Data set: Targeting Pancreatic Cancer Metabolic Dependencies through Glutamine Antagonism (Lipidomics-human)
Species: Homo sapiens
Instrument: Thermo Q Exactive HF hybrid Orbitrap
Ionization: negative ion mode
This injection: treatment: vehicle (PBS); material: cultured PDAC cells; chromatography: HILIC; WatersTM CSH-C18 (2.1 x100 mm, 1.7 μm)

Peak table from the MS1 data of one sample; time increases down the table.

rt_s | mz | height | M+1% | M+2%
1063 | 77.780 | 1.8e4 | - | -
1065 | 121.490 | 2.0e4 | - | -
1067 | 94.996 | 5.4e4 | - | -
1067 | 90.986 | 5.3e4 | - | -
1068 | 131.081 | 5.4e4 | - | -
1068 | 114.936 | 3.7e4 | - | -
1068 | 112.984 | 2.0e4 | - | -
1071 | 94.963 | 6.4e4 | - | -
1074 | 121.490 | 2.1e4 | - | -
1075 | 192.919 | 2.9e4 | - | -
1075 | 152.927 | 2.4e4 | - | -
1078 | 162.959 | 3.9e4 | - | -
1079 | 112.984 | 2.1e4 | - | -
1079 | 121.535 | 1.9e4 | - | -
1081 | 134.046 | 1.8e4 | - | -
1082 | 121.492 | 2.0e4 | - | -
1082 | 173.957 | 1.8e4 | - | -
1083 | 90.986 | 5.7e4 | - | -
1083 | 94.996 | 5.6e4 | - | -
1083 | 130.086 | 2.3e4 | - | -
1083 | 121.536 | 2.1e4 | - | -
1083 | 91.037 | 2.0e4 | - | -
1085 | 114.936 | 3.3e4 | - | -
1086 | 150.938 | 2.1e4 | - | -
1086 | 121.493 | 2.1e4 | - | -
1087 | 107.933 | 5.8e4 | - | -
1087 | 192.919 | 3.0e4 | - | -
1089 | 121.539 | 2.1e4 | - | -
1089 | 335.851 | 2.0e4 | - | -
1090 | 190.918 | 9.0e4 | - | -
1090 | 282.869 | 2.2e4 | - | -
1090 | 121.538 | 2.0e4 | - | -
1092 | 74.993 | 3.3e4 | - | -
1093 | 96.976 | 5.8e4 | - | -
1093 | 125.899 | 2.7e4 | - | -
1093 | 116.950 | 1.7e4 | - | -
1094 | 90.986 | 5.5e4 | - | -
1096 | 249.883 | 2.8e4 | - | -
1099 | 107.933 | 7.0e4 | - | -
1099 | 114.936 | 3.7e4 | - | -
1100 | 90.954 | 5.5e4 | - | -
1100 | 121.493 | 2.0e4 | - | -
1101 | 94.996 | 5.3e4 | - | -
1101 | 125.899 | 2.3e4 | - | -
1104 | 94.963 | 6.9e4 | - | -
1104 | 114.935 | 3.5e4 | - | -
1104 | 152.926 | 2.2e4 | - | -
1106 | 122.966 | 2.8e4 | - | -
1107 | 121.535 | 2.0e4 | - | -
1111 | 285.877 | 2.2e4 | - | -
1113 | 143.914 | 1.7e4 | - | -
1114 | 150.937 | 2.9e4 | - | -
1115 | 90.986 | 5.5e4 | - | -
1115 | 114.937 | 4.1e4 | - | -
1117 | 107.933 | 6.5e4 | - | -
1117 | 77.780 | 1.8e4 | - | -
1120 | 90.986 | 5.6e4 | - | -
1120 | 99.924 | 2.3e4 | - | -
1124 | 114.935 | 3.7e4 | - | -
1124 | 78.966 | 2.2e4 | - | -
1124 | 121.534 | 2.2e4 | - | -
1126 | 162.959 | 4.1e4 | - | -
1128 | 192.910 | 2.7e4 | - | -
1128 | 121.490 | 2.2e4 | - | -
1128 | 77.779 | 1.9e4 | - | -
1129 | 100.984 | 4.0e4 | - | -
1129 | 192.919 | 2.8e4 | - | -
1129 | 150.937 | 2.4e4 | - | -
1129 | 152.917 | 2.0e4 | - | -
1129 | 77.756 | 1.8e4 | - | -
1132 | 114.936 | 3.5e4 | - | -
1132 | 125.899 | 2.6e4 | - | -
1132 | 121.490 | 2.1e4 | - | -
1132 | 91.037 | 1.9e4 | - | -
1135 | 77.779 | 1.7e4 | - | -
1138 | 162.959 | 3.8e4 | - | -
1138 | 121.534 | 2.0e4 | - | -
1139 | 77.756 | 1.8e4 | - | -
1143 | 114.936 | 3.7e4 | - | -
1147 | 121.534 | 2.0e4 | - | -
1147 | 121.490 | 1.9e4 | - | -
1149 | 90.955 | 5.1e4 | - | -
1153 | 77.779 | 1.8e4 | - | -
1154 | 162.959 | 3.9e4 | - | -
1154 | 172.916 | 2.0e4 | - | -
1156 | 114.937 | 2.7e4 | - | -
1157 | 94.963 | 7.2e4 | - | -
1157 | 96.976 | 6.3e4 | - | -
1157 | 90.986 | 5.6e4 | - | -
1157 | 94.996 | 5.5e4 | - | -
1158 | 329.029 | 9.2e4 | 18 | -
1158 | 125.899 | 2.6e4 | - | -
1158 | 91.005 | 1.9e4 | - | -
1158 | 91.037 | 1.8e4 | - | -
1160 | 260.873 | 2.6e4 | - | -
1160 | 121.534 | 2.2e4 | - | -
1160 | 121.491 | 2.1e4 | - | -
1160 | 158.924 | 2.0e4 | - | -
1162 | 121.489 | 2.2e4 | - | -
1162 | 77.756 | 1.8e4 | - | -
1164 | 112.984 | 2.4e4 | - | -
1164 | 77.757 | 1.8e4 | - | -
1165 | 146.965 | 2.1e4 | - | -
1165 | 77.778 | 1.8e4 | - | -
1171 | 94.996 | 5.4e4 | - | -
1171 | 192.910 | 2.0e4 | - | -
1172 | 173.957 | 2.4e4 | - | -
1174 | 162.959 | 4.4e4 | - | -
1174 | 90.955 | 3.5e4 | - | -
1175 | 114.935 | 4.1e4 | - | -
1175 | 77.779 | 1.8e4 | - | -
1178 | 121.490 | 2.1e4 | - | -
1179 | 90.986 | 5.6e4 | - | -
1179 | 121.534 | 2.1e4 | - | -
1179 | 152.917 | 1.8e4 | - | -
1185 | 192.919 | 2.2e4 | - | -
1185 | 112.984 | 2.1e4 | - | -
1186 | 165.019 | 1.9e4 | - | -
1188 | 94.997 | 4.7e4 | - | -
1190 | 114.936 | 3.8e4 | - | -
1192 | 125.899 | 2.6e4 | - | -
1192 | 112.985 | 1.8e4 | - | -
1193 | 77.756 | 1.8e4 | - | -
1194 | 121.490 | 2.1e4 | - | -
1197 | 94.963 | 6.9e4 | - | -
1199 | 90.955 | 4.7e4 | - | -
1200 | 77.779 | 1.8e4 | - | -
1201 | 114.935 | 3.3e4 | - | -
1201 | 121.535 | 2.0e4 | - | -
1203 | 90.986 | 5.6e4 | - | -
1203 | 91.037 | 2.1e4 | - | -
1206 | 125.899 | 3.6e4 | - | -
1206 | 122.966 | 2.9e4 | - | -
1206 | 204.931 | 2.6e4 | - | -
1206 | 121.537 | 2.1e4 | - | -
1206 | 121.492 | 2.0e4 | - | -
1206 | 173.957 | 1.9e4 | - | -
1207 | 162.959 | 4.3e4 | - | -
1207 | 121.535 | 2.1e4 | - | -
1210 | 112.984 | 2.2e4 | - | -
1211 | 90.954 | 5.7e4 | - | -
1211 | 78.966 | 2.2e4 | - | -
1211 | 121.490 | 2.1e4 | - | -
1212 | 121.534 | 2.2e4 | - | -
1215 | 96.976 | 6.1e4 | - | -
1217 | 157.122 | 2.1e4 | - | -
1218 | 150.937 | 2.4e4 | - | -
1218 | 121.533 | 2.0e4 | - | -
1219 | 150.938 | 1.9e4 | - | -
1219 | 173.957 | 1.8e4 | - | -
1221 | 121.488 | 1.9e4 | - | -
1222 | 120.971 | 1.9e4 | - | -
1223 | 77.779 | 1.9e4 | - | -
1225 | 114.936 | 3.5e4 | - | -
1226 | 112.984 | 2.2e4 | - | -
1228 | 131.081 | 3.1e4 | - | -
1228 | 205.094 | 3.0e4 | - | -
1228 | 146.965 | 2.8e4 | - | -
1228 | 157.123 | 2.2e4 | - | -
1229 | 114.936 | 3.8e4 | - | -
1229 | 146.965 | 2.7e4 | - | -
1230 | 90.986 | 5.1e4 | - | -
1230 | 239.069 | 2.6e4 | - | -
1230 | 121.535 | 2.1e4 | - | -
1230 | 118.932 | 1.9e4 | - | -
1230 | 77.757 | 1.8e4 | - | -
1232 | 94.963 | 7.2e4 | - | -
1233 | 173.957 | 1.9e4 | - | -
1234 | 150.938 | 2.0e4 | - | -
1237 | 96.976 | 6.2e4 | - | -
1237 | 121.490 | 2.2e4 | - | -
1239 | 114.936 | 3.5e4 | - | -
1241 | 121.491 | 1.8e4 | - | -
1243 | 94.963 | 6.0e4 | - | -
1243 | 157.122 | 2.6e4 | - | -
1243 | 121.534 | 2.1e4 | - | -
1245 | 94.996 | 5.3e4 | - | -
1245 | 77.756 | 1.8e4 | - | -
1247 | 90.986 | 5.6e4 | - | -
1247 | 114.936 | 4.1e4 | - | -
1247 | 146.965 | 2.6e4 | - | -
1247 | 91.036 | 2.4e4 | - | -
1247 | 77.779 | 1.8e4 | - | -
1248 | 125.899 | 3.2e4 | - | -
1250 | 77.780 | 1.8e4 | - | -
1250 | 121.535 | 1.8e4 | - | -
1252 | 112.984 | 2.4e4 | - | -
1252 | 192.910 | 2.1e4 | - | -
1252 | 121.491 | 2.0e4 | - | -
1254 | 192.919 | 2.1e4 | - | -
1255 | 238.907 | 2.7e4 | 16 | -
1257 | 162.959 | 4.0e4 | - | -
1257 | 121.536 | 2.1e4 | - | -
1257 | 77.757 | 1.7e4 | - | -
1259 | 125.899 | 2.9e4 | - | -
1259 | 91.006 | 2.2e4 | - | -
1259 | 121.493 | 2.1e4 | - | -
1259 | 77.780 | 1.8e4 | - | -
1261 | 150.937 | 2.1e4 | - | -
1262 | 90.955 | 5.7e4 | - | -
1262 | 114.936 | 4.2e4 | - | -
1262 | 121.493 | 1.9e4 | - | -
1262 | 77.758 | 1.8e4 | - | -
1266 | 94.996 | 5.5e4 | - | -
1266 | 121.491 | 2.0e4 | - | -
1268 | 90.986 | 5.7e4 | - | -
1271 | 192.919 | 1.9e4 | - | -
1271 | 121.536 | 1.9e4 | - | -
1272 | 112.984 | 2.2e4 | - | -
1273 | 125.899 | 2.9e4 | - | -
1275 | 74.993 | 3.3e4 | - | -
1275 | 77.780 | 1.9e4 | - | -
1276 | 90.954 | 5.8e4 | - | -
1276 | 91.005 | 2.4e4 | - | -
1276 | 121.489 | 2.1e4 | - | -
1276 | 121.533 | 1.9e4 | - | -
1276 | 77.756 | 1.8e4 | - | -
1280 | 93.018 | 2.3e4 | - | -
1284 | 114.937 | 3.6e4 | - | -
1284 | 121.491 | 2.2e4 | - | -
1286 | 121.535 | 2.2e4 | - | -
1287 | 94.963 | 5.0e4 | - | -
1291 | 94.997 | 5.1e4 | - | -
1291 | 114.937 | 4.4e4 | - | -
1294 | 150.937 | 2.1e4 | - | -
1294 | 77.758 | 1.8e4 | - | -
1295 | 121.492 | 1.8e4 | - | -
1298 | 157.123 | 2.1e4 | - | -
1298 | 230.910 | 2.0e4 | - | -
1304 | 121.538 | 2.0e4 | - | -
1305 | 114.937 | 3.9e4 | - | -
1305 | 77.781 | 1.8e4 | - | -
1306 | 192.919 | 1.8e4 | - | -
1315 | 114.936 | 4.1e4 | - | -
1315 | 121.491 | 2.0e4 | - | -
1318 | 121.535 | 2.2e4 | - | -
1319 | 121.491 | 2.1e4 | - | -
1320 | 195.905 | 3.8e4 | - | -
1320 | 125.898 | 2.9e4 | - | -
1322 | 154.946 | 8.3e4 | - | -
1323 | 125.899 | 2.8e4 | - | -
1326 | 90.986 | 5.6e4 | - | -
1326 | 94.996 | 5.4e4 | - | -
1326 | 162.959 | 4.9e4 | - | -
1326 | 91.036 | 2.6e4 | - | -
1326 | 76.981 | 1.8e4 | - | -
1327 | 96.976 | 6.0e4 | - | -
1327 | 121.532 | 2.1e4 | - | -
1327 | 121.488 | 1.9e4 | - | -
1329 | 114.936 | 4.8e4 | - | -
1329 | 302.865 | 3.0e4 | - | -
1329 | 93.018 | 2.5e4 | - | -
1334 | 157.123 | 2.0e4 | - | -
1334 | 121.490 | 2.0e4 | - | -
1336 | 90.954 | 5.7e4 | - | -
1336 | 114.936 | 4.4e4 | - | -
1336 | 91.005 | 2.7e4 | - | -
1339 | 121.535 | 2.1e4 | - | -
1339 | 172.970 | 1.8e4 | - | -
1340 | 121.533 | 1.9e4 | - | -
1347 | 90.986 | 5.7e4 | - | -
1348 | 121.491 | 2.0e4 | - | -
1348 | 121.536 | 1.9e4 | - | -
1348 | 77.780 | 1.8e4 | - | -
1350 | 335.852 | 1.8e4 | - | -
1351 | 94.996 | 5.2e4 | - | -
1351 | 91.036 | 2.6e4 | - | -
1354 | 121.533 | 2.0e4 | - | -
1359 | 172.969 | 2.1e4 | - | -
1359 | 77.755 | 1.8e4 | - | -
1361 | 162.959 | 4.5e4 | - | -
1361 | 112.984 | 2.6e4 | - | -
1361 | 93.018 | 2.3e4 | - | -
1362 | 121.533 | 2.1e4 | - | -
1362 | 192.910 | 1.8e4 | - | -
1363 | 204.931 | 3.4e4 | - | -
1363 | 121.489 | 2.1e4 | - | -
1365 | 114.936 | 4.1e4 | - | -
1366 | 121.532 | 1.8e4 | - | -
1366 | 77.778 | 1.8e4 | - | -
1368 | 154.946 | 7.9e4 | - | -
1368 | 94.963 | 7.2e4 | - | -
1368 | 90.986 | 5.5e4 | - | -
1368 | 282.869 | 2.4e4 | - | -
1368 | 91.037 | 2.2e4 | - | -
1368 | 121.489 | 2.1e4 | - | -
1372 | 195.905 | 3.0e4 | - | -
1374 | 121.530 | 2.1e4 | - | -
1376 | 121.486 | 2.0e4 | - | -
1380 | 118.008 | 1.9e4 | - | -
1381 | 121.487 | 2.1e4 | - | -
1386 | 172.969 | 2.3e4 | - | -
1386 | 328.924 | 2.2e4 | - | -
1388 | 125.898 | 2.3e4 | - | -
1388 | 77.777 | 1.9e4 | - | -
1391 | 296.882 | 6.1e4 | - | -
1391 | 93.018 | 2.3e4 | - | -
1392 | 114.936 | 4.5e4 | - | -
1392 | 121.532 | 2.0e4 | - | -
1392 | 121.488 | 1.8e4 | - | -
1394 | 232.895 | 7.2e4 | - | -
1394 | 77.755 | 1.8e4 | - | -
1395 | 168.960 | 1.9e4 | - | -
1399 | 90.954 | 4.8e4 | - | -
1401 | 114.936 | 4.6e4 | - | -
1401 | 250.947 | 2.7e4 | - | -
1401 | 112.985 | 1.9e4 | - | -
1402 | 90.955 | 5.6e4 | - | -
1404 | 355.847 | 1.8e4 | - | -
1406 | 252.892 | 5.3e4 | - | -
1406 | 322.861 | 3.1e4 | - | -
1406 | 118.008 | 2.0e4 | - | -
1408 | 146.965 | 4.4e4 | - | -
1411 | 335.851 | 2.3e4 | - | -
1411 | 121.533 | 1.8e4 | - | -
1411 | 121.488 | 1.8e4 | - | -
1412 | 90.954 | 4.7e4 | - | -
1412 | 362.854 | 3.2e4 | - | -
1413 | 121.487 | 2.1e4 | - | -
1415 | 157.123 | 2.1e4 | - | -
1416 | 114.937 | 4.4e4 | - | -
1416 | 195.905 | 2.6e4 | - | -
1416 | 121.486 | 2.2e4 | - | -
1416 | 121.530 | 1.9e4 | - | -
1416 | 77.754 | 1.8e4 | - | -
1418 | 94.996 | 5.0e4 | - | -
1418 | 121.531 | 2.1e4 | - | -
1418 | 91.036 | 2.1e4 | - | -
1419 | 154.946 | 7.0e4 | - | -
1419 | 77.777 | 1.8e4 | - | -
1420 | 388.833 | 2.4e4 | - | -
1422 | 114.937 | 4.2e4 | - | -
1422 | 118.932 | 2.5e4 | - | -
1422 | 121.484 | 1.9e4 | - | -
1422 | 254.918 | 1.8e4 | - | -
1425 | 285.878 | 3.6e4 | - | -
1426 | 305.874 | 3.8e4 | - | -
1426 | 125.899 | 2.5e4 | - | -
1426 | 121.528 | 1.8e4 | - | -
1427 | 116.933 | 5.6e4 | - | -
1429 | 91.005 | 2.2e4 | - | -
1430 | 114.937 | 4.0e4 | - | -
1430 | 154.959 | 2.4e4 | - | -
1430 | 121.484 | 2.1e4 | - | -
1430 | 160.908 | 2.0e4 | - | -
1431 | 156.907 | 7.5e4 | 12 | 20
1431 | 121.526 | 1.9e4 | - | -
1431 | 77.774 | 1.8e4 | - | -
1433 | 121.529 | 2.1e4 | - | -
1433 | 77.753 | 1.8e4 | - | -
1436 | 114.936 | 4.6e4 | - | -
1436 | 172.969 | 2.3e4 | - | -
1436 | 358.855 | 2.2e4 | - | -
1436 | 364.872 | 1.8e4 | - | -
1437 | 164.939 | 3.2e4 | - | -
1438 | 160.909 | 1.8e4 | - | -
1440 | 121.486 | 2.1e4 | - | -
1441 | 77.754 | 1.7e4 | - | -
1442 | 120.971 | 7.5e4 | - | -
1444 | 288.886 | 1.0e5 | - | -
1444 | 90.954 | 4.9e4 | - | -
1444 | 428.825 | 2.1e4 | - | -
1444 | 77.776 | 1.8e4 | - | -
1445 | 94.996 | 5.0e4 | - | -
1447 | 121.530 | 2.0e4 | - | -
1448 | 90.955 | 5.0e4 | - | -
1449 | 121.530 | 2.1e4 | - | -
1451 | 121.486 | 2.1e4 | - | -
1454 | 338.859 | 3.7e4 | - | -
1454 | 154.958 | 2.4e4 | - | -
1455 | 125.899 | 3.5e4 | - | -
1455 | 121.531 | 2.1e4 | - | -
1456 | 255.900 | 8.2e4 | - | -
1456 | 140.977 | 3.7e4 | - | -
1456 | 118.008 | 2.4e4 | - | -
1458 | 96.976 | 5.4e4 | - | -
1459 | 90.954 | 5.1e4 | - | -
1459 | 90.986 | 4.8e4 | - | -
1459 | 96.926 | 2.3e4 | - | -
1459 | 164.939 | 2.2e4 | - | -
1461 | 94.963 | 5.2e4 | - | -
1461 | 74.993 | 2.8e4 | - | -
1461 | 121.487 | 2.2e4 | - | -
1461 | 94.975 | 1.8e4 | - | -
1465 | 125.899 | 3.3e4 | - | -
1465 | 154.959 | 2.4e4 | - | -
1465 | 118.008 | 2.4e4 | - | -
1465 | 77.776 | 1.9e4 | - | -
1466 | 308.882 | 6.4e4 | - | -
1466 | 341.868 | 5.5e4 | - | -
1467 | 90.986 | 4.8e4 | - | -
1467 | 447.832 | 2.9e4 | - | -
1467 | 520.810 | 2.1e4 | - | -
1467 | 121.530 | 1.9e4 | - | -
1467 | 77.777 | 1.9e4 | - | -
1469 | 361.864 | 5.4e4 | - | -
1469 | 90.955 | 4.5e4 | - | -
1470 | 500.814 | 5.6e4 | 10 | -
1470 | 414.846 | 3.8e4 | - | -
1470 | 467.828 | 2.7e4 | - | -
